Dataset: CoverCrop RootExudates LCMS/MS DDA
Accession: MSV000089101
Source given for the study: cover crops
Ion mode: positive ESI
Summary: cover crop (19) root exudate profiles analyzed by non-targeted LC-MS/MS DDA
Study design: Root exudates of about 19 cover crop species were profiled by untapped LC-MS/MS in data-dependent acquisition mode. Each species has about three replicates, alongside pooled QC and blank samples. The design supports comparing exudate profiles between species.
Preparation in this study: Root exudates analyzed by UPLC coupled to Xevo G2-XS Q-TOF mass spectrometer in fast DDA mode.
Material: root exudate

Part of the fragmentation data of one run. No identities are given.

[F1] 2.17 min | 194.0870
strong (>30%): 107.0485 135.0473
medium (5-30%): 81.0402 107.0559 107.0595 108.0517 108.0775 117.0312 135.0396 136.0497
weak (<5%): 111.0782

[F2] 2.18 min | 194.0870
strong (>30%): 107.0506 135.0447
medium (5-30%): 54.0119 68.0177 84.9571 89.0366 124.0335 134.9934 134.9998 136.0490

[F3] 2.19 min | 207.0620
strong (>30%): 84.9595 120.9526
medium (5-30%): 84.9671 107.0506 138.9631
weak (<5%): 104.9555 116.9555 124.0876 149.0154 149.0553 166.9557 191.0387

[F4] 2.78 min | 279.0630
strong (>30%): 201.0461 201.0542
weak (<5%): 173.0536 202.0485

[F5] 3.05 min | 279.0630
strong (>30%): 201.0472
medium (5-30%): 202.0531
weak (<5%): 173.0415

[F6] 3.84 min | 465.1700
strong (>30%): 407.1889
medium (5-30%): 123.0775 161.0042 207.0462 213.2570 255.0816 271.0923 349.1852 363.1559 377.9203 378.4487 378.8570

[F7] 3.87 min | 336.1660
strong (>30%): 107.0592 124.0880 148.0906 180.8606 191.0110 254.1412 255.1452 319.1654
medium (5-30%): 145.0570 147.0871 148.0844 153.9423 176.0304 178.9740 223.0882 230.1427 255.1120 319.1436

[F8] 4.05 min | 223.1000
strong (>30%): 97.9707
medium (5-30%): 67.9361 79.0510 92.9623 93.0073 93.0715 93.9779 96.9356 96.9431 97.9507 97.9624 99.9321 107.0493 109.0607 109.0678 113.9426 120.9592 135.1107 137.9679 140.9616 141.9572 182.0723

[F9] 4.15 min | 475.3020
strong (>30%): 160.9007 231.0540 287.8109 329.3374 352.6851 429.7650

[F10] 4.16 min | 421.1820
strong (>30%): 97.1038 173.0155 223.1271 240.2425 275.0196 281.7959 283.9194 312.9832 315.8578 323.0727 333.0244 339.1428 345.2343 351.0559 357.9760 369.0247 375.1972 403.2646

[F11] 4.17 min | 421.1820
strong (>30%): 111.0454 122.0527 128.9272 144.1180 170.9294 174.0370 175.0379 203.0542 240.0650 259.1582 305.1328 336.1926 338.8329 394.0975

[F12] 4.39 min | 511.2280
strong (>30%): 210.9928 322.0805 328.8004 371.8921 392.7844 415.7491 424.3080 430.1409 443.9423 465.1022 470.0653

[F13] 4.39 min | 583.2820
strong (>30%): 238.0322 368.7395 403.4336 411.9029 412.4622 416.9439 465.0366 479.1563 490.9810

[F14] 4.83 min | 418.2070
strong (>30%): 117.0958 173.0977 209.1164 326.6885
medium (5-30%): 135.0774 158.0559 161.0910 167.0405 203.1299 213.1630 259.8371 274.0585 276.9871 285.0181 324.9704 358.9713 372.2013 373.0642 376.2117 376.2239 383.9551 418.2126

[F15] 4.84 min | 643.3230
strong (>30%): 342.0194 351.0200 376.9846 377.9066 391.9685 448.0410 521.7877 539.9883 543.9259 561.8645 608.1537 609.2863

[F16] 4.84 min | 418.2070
strong (>30%): 135.0816 140.0611 210.1312 235.1109 291.0614 376.2177 377.2238 391.2914 401.2098
medium (5-30%): 63.9643 85.0430 100.0863 107.0304 107.0445 124.9411 162.1027 165.0452 174.0975 184.8900 294.1164 341.1643 418.2045

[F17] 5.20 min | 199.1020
strong (>30%): 96.9606 116.9752
medium (5-30%): 72.9355 72.9392 72.9436 72.9852 89.9427 112.9594 113.9605 113.9652 116.9350 116.9842 117.9293 117.9349 120.9533 153.1346

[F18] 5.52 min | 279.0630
strong (>30%): 201.0465
weak (<5%): 173.0526 202.0473 202.0565

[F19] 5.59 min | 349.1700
strong (>30%): 133.8749 173.0141 173.0739 181.0511 206.9677 209.1641 213.9059 221.1117 249.1127 263.1325 263.1607 263.9277 281.1491 301.1757 305.1779 331.1962

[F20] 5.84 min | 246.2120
strong (>30%): 70.0639 70.0695 88.0754 102.0904 102.0960 106.0800 106.0903 124.0859 228.2273
medium (5-30%): 68.0526 91.0574 102.0830 110.9808 123.0874 129.0710 133.0977 148.0910 165.0850 184.2071 197.8802 202.1127 228.2439

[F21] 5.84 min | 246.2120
strong (>30%): 70.0662 88.0759 102.0903 106.0874 228.2314
medium (5-30%): 57.0702 68.0553 89.0782 102.0965 106.0794 124.0872 146.8976 148.0942 166.1237 202.2125 228.2426 229.2319
weak (<5%): 118.9265 129.0821 137.0798 165.0479 233.1638

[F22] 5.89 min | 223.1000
strong (>30%): 97.9653 97.9707 100.9307
medium (5-30%): 56.9365 56.9432 69.0343 79.0564 93.0723 93.9704 97.9495 97.9762 100.9252 100.9354 109.9718 122.9510 124.0401 139.0541 141.9422 141.9613 152.9950 166.1031
weak (<5%): 93.9585

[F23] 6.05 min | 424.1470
strong (>30%): 135.9602 168.9493 196.0636 202.9829 236.8340 241.9254 242.9793 279.0598 286.9452 298.0264 298.0386 298.1346 300.8304 320.1604 357.0104 384.2090 404.9442

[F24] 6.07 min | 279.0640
strong (>30%): 201.0462
medium (5-30%): 202.0519
weak (<5%): 173.0467

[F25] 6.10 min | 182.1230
strong (>30%): 114.0913
medium (5-30%): 56.9444 65.0460 69.0782 86.1033 96.0791 97.9687 97.9740 99.9874 100.9290 100.9547 100.9615 115.0930
weak (<5%): 68.0495 69.0734 72.0803 77.0356 79.0558 81.0663 96.9725 115.0986 180.0548

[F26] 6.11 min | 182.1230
strong (>30%): 114.0912 114.0996
medium (5-30%): 69.0699 79.0526 79.0603 80.0645 86.0978 96.0837 97.9696 115.0910
weak (<5%): 56.9435 59.9281 72.0773 77.0389 79.0461 81.0527 96.0755 96.9760 98.9560 100.9560 100.9615 115.0974

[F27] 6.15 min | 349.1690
strong (>30%): 132.9960 148.9218 162.1261 164.9683 189.0438 191.8617 201.0202 207.0583 207.1012 220.8962 233.0407 239.8550 245.9299 249.1557 268.8940 291.1549 309.1632 331.1948 335.7412

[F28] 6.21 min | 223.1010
strong (>30%): 97.9705
medium (5-30%): 56.9431 93.0698 93.9724 95.0903 96.9455 97.9453 100.9317 111.0798 123.0057 131.0873 137.9656 140.9672 141.9407 148.0763 149.0227 180.0768 183.0445 185.0861 191.0051 194.0850 194.0966

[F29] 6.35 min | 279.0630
strong (>30%): 201.0467
medium (5-30%): 202.0475 202.0592
weak (<5%): 173.0524

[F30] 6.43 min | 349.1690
strong (>30%): 84.9591 103.0171 123.0447 137.9144 149.0578 175.9222 180.0806 192.0617 207.0410 220.8942 250.1681 263.0907 263.1523 275.1373 277.1534 291.0016 291.1577 292.1741 310.0831 331.1584 331.1886 331.2005

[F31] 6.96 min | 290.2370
strong (>30%): 242.2496
medium (5-30%): 88.0752 88.0800 118.0844 243.2555
weak (<5%): 74.0623 85.0291 95.0519 112.9916 118.0964 119.0215 119.1007 122.0866 176.1550 180.8888 187.0963 191.0984 209.0411 229.7712 272.2616 276.0655

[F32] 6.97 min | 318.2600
strong (>30%): 256.2634
medium (5-30%): 86.0651 88.0754 102.0930 119.0407 120.9940 123.0602 124.0920 129.8843 149.0630 152.0536 165.0843 183.0135 192.8372 217.0497 236.9819 237.0711 237.1393 256.2794 257.2605 257.2755 278.1405

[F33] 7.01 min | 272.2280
strong (>30%): 100.0790 254.2492
medium (5-30%): 86.0615 254.2604 255.2533
weak (<5%): 58.0633 91.0574 212.2302 230.1394 232.1096

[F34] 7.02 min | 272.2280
strong (>30%): 254.2515
medium (5-30%): 86.0583 100.0741 100.0789 118.0866 255.2522
weak (<5%): 57.0697 81.0703 86.0545 86.0644 101.0727 101.0806 137.9632 138.9576 163.0607 176.1474 213.1143 228.2352 230.1391 255.2422 256.2608 266.8939

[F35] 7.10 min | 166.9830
strong (>30%): 84.9579 84.9638
medium (5-30%): 140.0118
weak (<5%): 75.0353 85.9614 91.0507 93.0654 107.0881 123.0790 127.0541

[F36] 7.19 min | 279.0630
strong (>30%): 201.0467
medium (5-30%): 173.0522 202.0526

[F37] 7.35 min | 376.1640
strong (>30%): 215.0910
medium (5-30%): 166.1191 189.1004 214.0780 215.1040 216.0876 225.1217 233.0755 263.0682 294.9919 295.0326 331.2245
weak (<5%): 139.9911 214.0871 221.8408 257.2861

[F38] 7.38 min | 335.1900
strong (>30%): 121.1132 235.1340 253.1098 277.1132 277.1247
medium (5-30%): 123.0012 127.0027 162.8404 169.0131 179.0628 181.0884 213.0646 235.0940 235.9694 249.1470 249.1804 254.8219 266.1765 280.0873 318.1607

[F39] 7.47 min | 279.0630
strong (>30%): 201.0468
medium (5-30%): 202.0498
weak (<5%): 173.0513

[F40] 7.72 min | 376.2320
strong (>30%): 292.1949 292.2088 293.1832 302.1872
medium (5-30%): 122.0050 126.0601 209.1252 210.1157 210.1315 219.1128 253.1160 260.1648 266.0918 272.1579 275.1884 276.1790 293.2041 296.1334 303.1889 335.2090 358.2383 358.2573

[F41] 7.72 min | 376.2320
strong (>30%): 302.1892
medium (5-30%): 57.0750 126.0656 209.1241 209.1334 209.1405 210.1084 275.1713 292.2048 293.1785 293.1924 294.1886 303.1808 303.1962 358.2535
weak (<5%): 124.9934 126.0594 218.1281 218.1385 219.1151 219.1227 265.1901

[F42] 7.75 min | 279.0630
strong (>30%): 201.0469
medium (5-30%): 202.0544
weak (<5%): 173.0499

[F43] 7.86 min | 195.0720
strong (>30%): 77.0383 95.0506 121.0268
medium (5-30%): 77.0428 93.0333 93.0400 121.0350 122.0311 149.0609
weak (<5%): 65.0389 67.0558 72.9395 85.9413 93.9811 108.0552 109.0988 121.0655 123.0843 150.0677

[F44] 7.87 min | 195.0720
strong (>30%): 95.0517 121.0287
medium (5-30%): 77.0396 93.0347 95.0461 122.0346 149.0585
weak (<5%): 93.0408 110.9787 122.0681 136.0491 152.0802

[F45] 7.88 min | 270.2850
strong (>30%): 57.0698 79.0537 99.0783 111.0465 122.0987 127.0108 135.0459 144.1720 144.1809 145.1037 209.1289 215.2541 217.1613 265.9648

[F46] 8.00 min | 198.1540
strong (>30%): 86.0604 86.0659
medium (5-30%): 74.1003 81.0712 91.0605 97.0689 115.9694 116.9734 117.9474
weak (<5%): 69.0350 83.0880 87.0652 88.9963 91.0514 97.0761 116.9797

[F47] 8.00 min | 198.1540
strong (>30%): 86.0604 86.0668
medium (5-30%): 69.0402 99.0688 114.0933 142.0283
weak (<5%): 57.0678 69.0289 69.0352 79.0548 81.0738 83.0510 87.0637 91.0534 97.9728 99.0409 102.0257 114.9319 116.9686 128.1033

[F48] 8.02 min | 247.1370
strong (>30%): 124.0871
medium (5-30%): 81.0342 91.0482 95.0501 108.0590 125.0872 125.0935 135.0939 146.0087 148.0836 148.0998 149.0887 165.0269 176.1030 199.1481
weak (<5%): 109.0648 136.9711 165.0198 207.0324

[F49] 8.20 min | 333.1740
strong (>30%): 91.0560 150.0609 181.0163 191.0840 207.1109 207.1564 210.8306 251.9354 252.1335 260.8245

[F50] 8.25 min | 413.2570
strong (>30%): 101.0920 120.9981 172.0148 177.1679 184.8812 209.9515 217.0864 227.9776 259.0889 266.0971 266.1459 289.8738 310.1822 355.0742 372.1830 373.1614 396.1592 413.2563

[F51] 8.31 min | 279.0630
strong (>30%): 201.0468
medium (5-30%): 202.0527
weak (<5%): 173.0530

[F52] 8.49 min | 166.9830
strong (>30%): 84.9594
medium (5-30%): 84.9358 105.0703 107.0930 139.1311
weak (<5%): 67.9331 84.9309 91.0487 91.0597 107.0852 121.0326 127.0417 158.0958

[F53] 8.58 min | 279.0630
strong (>30%): 201.0465
medium (5-30%): 202.0530
weak (<5%): 173.0478

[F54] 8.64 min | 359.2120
strong (>30%): 80.9478 91.0465 95.0842 98.9927 104.9908 107.0830 121.0845 133.1004 141.9745 179.0502 185.1108 192.8606 203.0688 217.1569 263.9703 278.8505 317.2724 319.2258 324.0617 341.1594 341.2337 359.2149

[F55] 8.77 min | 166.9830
strong (>30%): 84.9591 84.9643
medium (5-30%): 77.0466 84.0034 84.9699 109.1022 125.0948 127.0722
weak (<5%): 122.0160 124.0721

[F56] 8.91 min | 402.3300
strong (>30%): 283.2638
medium (5-30%): 138.0017 199.1437 221.1574 283.2890 284.2703 321.1310 333.0330 343.2017 347.1999
weak (<5%): 82.9466 131.9596 227.9674 240.8476 279.1545 287.1204 335.1863 361.1657

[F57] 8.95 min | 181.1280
strong (>30%): 98.9619
medium (5-30%): 55.9479 57.9324 91.0616 93.0730 96.9473 121.0768 128.0664
weak (<5%): 57.9370 58.9522 77.0418 81.0669 96.0890 96.9615 96.9780 99.9341 99.9800 106.9764 109.0384 119.0116 124.1086 133.0282

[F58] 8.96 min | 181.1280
strong (>30%): 98.9614 98.9672
medium (5-30%): 83.0500 91.0580 100.9374 166.1473
weak (<5%): 57.9360 93.0694 95.0863 96.9749 99.9688 99.9793 105.0677 165.0656

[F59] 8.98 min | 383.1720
strong (>30%): 343.2288
medium (5-30%): 118.0411 125.0237 163.0355 177.0942 191.0622 243.1215 252.0780 253.1567 254.8706 284.1995 296.1618 343.0399 343.2072 356.3411
weak (<5%): 164.9307 165.0761 237.1147 250.1130 271.1273 282.1462 343.0020

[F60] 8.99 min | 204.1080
strong (>30%): 188.1083 189.1153
medium (5-30%): 120.0817 174.0886 174.0994 190.1231
weak (<5%): 93.0637 115.0477 128.0670 132.0808 133.0955 135.1152 145.1006 147.0637 147.1051 161.0838 162.1245 174.1306 175.0922 175.1248 190.1127

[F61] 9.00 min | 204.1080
strong (>30%): 188.1092 189.1176
medium (5-30%): 174.0901
weak (<5%): 106.0810 120.0813 123.0948 131.0756 132.0758 145.0685 146.0904 147.0995 147.1062 161.0972 162.1339 187.0647 190.1160 191.9604

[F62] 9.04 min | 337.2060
strong (>30%): 249.1442
medium (5-30%): 122.0404 123.0486 125.0212 136.0491 149.0598 163.0744 164.1227 166.0951 179.0666 193.1241 207.1020 219.1102 221.1125 235.1289 235.1715 249.1869 250.1455 250.1664 255.1027 257.1426 263.1647

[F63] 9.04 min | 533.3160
strong (>30%): 98.9848 155.0470
medium (5-30%): 211.1097 267.1696
weak (<5%): 156.0527 241.0366 267.1835
